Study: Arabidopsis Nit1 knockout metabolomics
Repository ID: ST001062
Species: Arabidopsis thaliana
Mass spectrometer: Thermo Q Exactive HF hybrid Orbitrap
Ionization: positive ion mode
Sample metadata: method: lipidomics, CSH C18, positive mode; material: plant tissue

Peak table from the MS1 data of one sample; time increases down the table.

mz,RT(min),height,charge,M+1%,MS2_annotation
730.5396,4.41,4.5e7,1,43,C40H77NO8P+
149.0235,4.41,1.9e7,-,-,C8H5O3+
822.5653,4.41,5.4e6,1,50,
130.1592,4.41,1.3e7,1,9,C8H20N+
797.5188,4.41,6.9e6,1,50,
186.0584,4.43,1.1e7,1,7,
149.0236,4.44,1.9e7,-,-,C8H5O3+
760.5155,4.44,5.6e6,1,42,
747.5033,4.45,8.0e6,1,46,
742.5478,4.46,4.9e6,1,45,
205.0862,4.47,4.8e6,-,-,C12H13O3+
279.1595,4.48,3.0e7,1,18,
149.0236,4.48,2.1e7,1,8,C8H5O3+
730.5395,4.49,2.4e7,1,45,C40H77NO8P+
872.6024,4.49,1.4e7,1,56,
794.5707,4.49,1.1e7,1,48,C45H80NO8P [M+H]+
846.5868,4.49,1.4e7,1,50,
602.4788,4.49,6.7e6,1,40,DG 34:6; C37H60O5 [M+NH4]+
764.5445,4.51,2.1e8,1,45,PG 34:2; C40H75O10P [M+NH4]+
575.5043,4.51,1.9e8,1,39,
747.5188,4.51,5.1e7,1,43,C40H75O10P [M+H]+
792.5734,4.51,9.7e6,1,44,
769.5008,4.51,7.4e6,1,41,C40H75O10P [M+Na]+
391.2848,4.52,6.3e6,1,26,
773.5179,4.54,1.3e7,1,53,
756.5554,4.56,2.8e9,1,46,C42H78NO8P [M+H]+
768.5623,4.56,2.5e8,1,47,
589.4836,4.56,2.6e7,1,43,C37H65O5+
742.5480,4.56,1.5e7,1,42,
189.3858,4.56,1.3e7,-,-,
778.5373,4.56,1.2e7,1,50,C42H78NO8P [M+Na]+
189.3914,4.56,9.1e6,-,-,
757.4763,4.56,8.2e6,-,-,
688.4919,4.56,5.0e6,1,39,
337.2741,4.56,4.7e6,-,-,C21H37O3+
385.3467,4.56,4.7e6,-,-,
571.4726,4.56,4.6e6,1,47,
189.1353,4.56,2.9e7,2,11,
189.1407,4.56,2.0e7,-,-,
184.0736,4.58,4.4e6,-,-,C5H15NO4P+
